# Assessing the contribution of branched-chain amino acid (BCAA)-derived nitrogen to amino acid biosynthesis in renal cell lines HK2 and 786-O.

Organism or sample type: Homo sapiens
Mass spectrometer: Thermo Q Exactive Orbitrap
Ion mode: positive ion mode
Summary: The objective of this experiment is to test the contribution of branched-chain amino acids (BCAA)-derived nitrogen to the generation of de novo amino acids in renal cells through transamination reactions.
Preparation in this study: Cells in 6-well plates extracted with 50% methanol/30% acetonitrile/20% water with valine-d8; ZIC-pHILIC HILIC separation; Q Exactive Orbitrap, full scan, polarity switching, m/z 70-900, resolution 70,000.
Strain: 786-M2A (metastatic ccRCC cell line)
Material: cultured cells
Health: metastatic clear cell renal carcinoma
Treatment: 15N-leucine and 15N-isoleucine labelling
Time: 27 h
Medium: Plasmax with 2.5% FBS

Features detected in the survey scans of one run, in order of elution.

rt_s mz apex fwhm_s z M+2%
303 212.084 1.7e5 32 - -
304 289.053 3.1e5 28 - -
304 246.123 2.4e5 18 - -
304 275.103 1.6e5 27 - -
304 158.081 1.5e5 88 - -
304 189.067 8.9e4 18 - -
305 141.113 1.1e6 9 - -
305 136.075 8.8e5 19 - -
305 249.060 8.4e5 20 1 -
305 132.080 5.8e5 19 - -
305 144.080 4.8e5 19 1 -
305 416.184 4.3e5 14 1 -
305 236.072 2.4e5 31 - -
305 445.163 2.3e5 20 - -
305 246.094 2.2e5 18 - -
305 409.186 1.9e5 14 - -
305 443.228 1.2e5 15 - -
305 142.065 9.5e4 14 - -
307 227.078 1.0e6 22 1 -
307 146.060 9.9e5 19 1 -
307 118.065 5.7e5 20 - -
307 130.065 3.7e5 29 - -
307 206.094 2.6e5 18 - -
307 243.052 2.5e5 22 - -
307 143.072 1.6e5 15 - -
307 212.104 1.4e5 25 - -
307 221.091 1.2e5 9 - -
307 167.106 1.1e5 58 - -
307 191.081 9.9e4 18 - -
307 160.075 9.8e4 14 - -
308 250.050 4.6e5 83 - -
308 355.024 1.6e5 29 - -
308 224.112 1.2e5 18 - -
308 218.092 1.1e5 19 - -
308 701.202 8.5e4 9 - -
309 205.088 2.7e5 18 - -
310 205.118 9.6e4 16 - -
312 166.097 2.6e5 153 - -
312 408.367 1.9e5 94 - -
312 170.117 1.5e5 85 - -
312 173.080 1.2e5 63 - -
312 145.097 1.1e5 59 - -
312 252.003 8.5e4 51 - -
313 159.065 9.1e4 89 - -
315 139.050 1.1e5 5 - -
317 111.117 1.1e6 87 - -
317 217.068 3.4e5 27 - -
317 127.050 1.7e5 40 - -
318 270.180 8.9e4 56 - -
319 129.102 1.4e5 36 - -
319 254.173 9.9e4 14 - -
319 134.081 9.3e4 77 - -
320 309.203 2.7e5 57 - -
320 266.074 2.5e5 19 - -
320 103.086 1.0e5 56 - -
322 256.165 2.0e5 99 - -
322 432.067 8.7e4 55 - -
323 136.075 9.5e5 12 - -
323 98.984 6.2e5 8 - -
323 112.050 3.0e5 24 - -
323 103.955 2.9e5 258 - -
323 280.164 2.1e5 92 - -
323 202.921 8.6e4 18 - -
324 210.169 9.0e4 73 - -
324 129.077 8.9e4 34 - -
324 88.050 8.5e4 39 - -
326 119.083 1.1e6 10 - -
326 122.081 1.3e5 82 - -
328 128.143 5.6e5 6 - -
328 310.234 3.4e5 131 - -
328 274.909 1.2e5 24 - -
328 316.187 9.5e4 27 - -
329 332.998 3.2e5 273 - -
331 98.984 5.7e5 6 - -
331 148.096 4.5e5 27 - -
332 80.131 6.1e5 5 - -
333 119.083 9.8e5 10 - -
336 98.984 5.9e5 29 - -
336 336.310 1.2e5 50 - -
337 194.117 4.3e5 119 - -
337 173.092 2.7e5 51 - -
337 203.052 9.1e4 17 - -
337 127.111 9.0e4 61 - -
338 174.038 1.3e5 18 - -
340 203.138 2.8e5 26 - -
340 444.086 2.4e5 22 - -
340 439.381 1.0e5 35 - -
340 152.056 9.4e4 6 - -
340 448.080 9.0e4 8 - -
341 446.083 3.0e5 23 - -
341 215.094 1.7e5 28 - -
341 212.065 1.3e5 9 - -
341 160.096 1.2e5 10 - -
341 261.144 8.7e4 15 - -
342 105.074 2.8e5 88 - -
342 118.081 2.6e5 10 - -
342 257.074 2.6e5 15 - -
342 344.034 2.4e5 93 - -
342 118.098 1.9e5 5 - -
342 126.119 1.8e5 6 - -
342 202.042 1.6e5 17 - -
342 210.092 1.5e5 10 - -
342 96.080 1.2e5 20 - -
342 139.086 1.0e5 61 - -
342 109.065 8.5e4 47 - -
344 126.130 2.9e5 23 - -
344 404.299 1.2e5 20 - -
346 159.112 6.6e5 20 - -
346 172.116 6.3e5 225 - -
346 232.190 3.1e5 46 - -
346 262.143 1.8e5 94 - -
346 240.170 1.7e5 66 - -
346 251.175 1.7e5 41 - -
346 105.042 9.9e4 42 - -
346 394.188 9.8e4 11 - -
346 216.122 8.8e4 10 - -
347 170.099 2.8e5 22 - -
347 400.243 2.4e5 94 - -
347 103.124 1.8e5 10 - -
347 126.144 1.4e5 8 - -
347 126.124 1.4e5 10 - -
347 126.127 1.2e5 18 - -
347 126.146 1.0e5 18 - -
347 348.028 1.0e5 10 - -
349 126.132 4.3e5 20 - -
349 79.124 2.5e5 24 - -
349 126.097 1.7e5 22 - -
349 144.102 1.3e5 26 - -
349 101.115 1.2e5 10 - -
349 225.123 1.0e5 8 - -
350 193.094 2.7e5 38 - -
350 117.067 2.2e5 5 - -
350 118.099 2.0e5 11 - -
350 162.050 1.7e5 25 - -
350 302.147 1.3e5 61 - -
351 356.217 1.0e6 19 1 -
351 288.252 1.0e6 124 1 -
351 261.120 9.5e5 148 1 -
351 88.075 6.8e5 13 - -
351 127.133 3.8e5 16 - -
351 452.136 3.2e5 23 - -
351 316.284 3.1e5 47 - -
351 118.089 2.9e5 18 1 62
351 213.094 2.5e5 33 - -
351 260.221 2.3e5 42 - -
351 412.350 1.9e5 23 - -
351 228.122 1.6e5 20 - -
351 260.127 1.4e5 14 - -
351 185.128 1.4e5 9 - -
351 244.117 1.1e5 10 - -
351 438.303 1.0e5 11 - -
351 150.037 1.0e5 18 - -
352 454.133 3.3e5 23 - -
352 306.180 2.2e5 29 - -
352 342.201 1.6e5 28 - -
352 228.058 1.2e5 6 - -
352 224.128 1.2e5 20 - -
352 337.223 1.1e5 11 - -
352 527.433 9.7e4 57 - -
354 126.122 4.6e5 14 - -
354 126.152 3.2e5 5 - -
354 126.175 1.7e5 18 - -
354 118.073 1.5e5 22 - -
354 264.158 1.4e5 42 - -
354 292.035 1.3e5 19 - -
354 118.101 1.2e5 10 - -
354 180.101 1.2e5 52 - -
354 456.130 1.1e5 15 - -
354 237.196 1.1e5 82 - -
354 183.101 9.5e4 20 - -
354 179.106 8.5e4 20 - -
354 246.133 8.5e4 11 - -
355 191.110 2.7e5 96 - -
355 508.345 9.2e4 16 - -
355 235.169 9.2e4 11 - -
355 268.153 8.8e4 19 - -
356 244.094 8.6e5 48 - -
356 212.086 2.3e5 32 - -
356 191.127 1.2e5 26 - -
356 261.159 1.1e5 10 - -
356 136.105 9.6e4 10 - -
356 270.180 9.5e4 6 - -
356 144.138 9.0e4 14 - -
357 298.096 1.7e5 25 - -
357 143.081 1.3e5 32 - -
357 275.257 1.3e5 19 - -
357 383.216 1.2e5 82 - -
357 250.987 1.2e5 14 - -
357 171.089 1.0e5 9 - -
357 109.101 1.0e5 24 - -
357 151.111 9.8e4 13 - -
359 175.057 3.2e5 11 - -
359 116.085 2.7e5 4 - -
359 190.049 1.6e5 89 - -
359 212.077 1.1e5 19 - -
359 283.164 1.0e5 14 - -
359 158.117 1.0e5 9 - -
359 286.017 8.7e4 8 - -
360 116.104 2.7e5 8 - -
360 118.065 1.1e5 10 - -
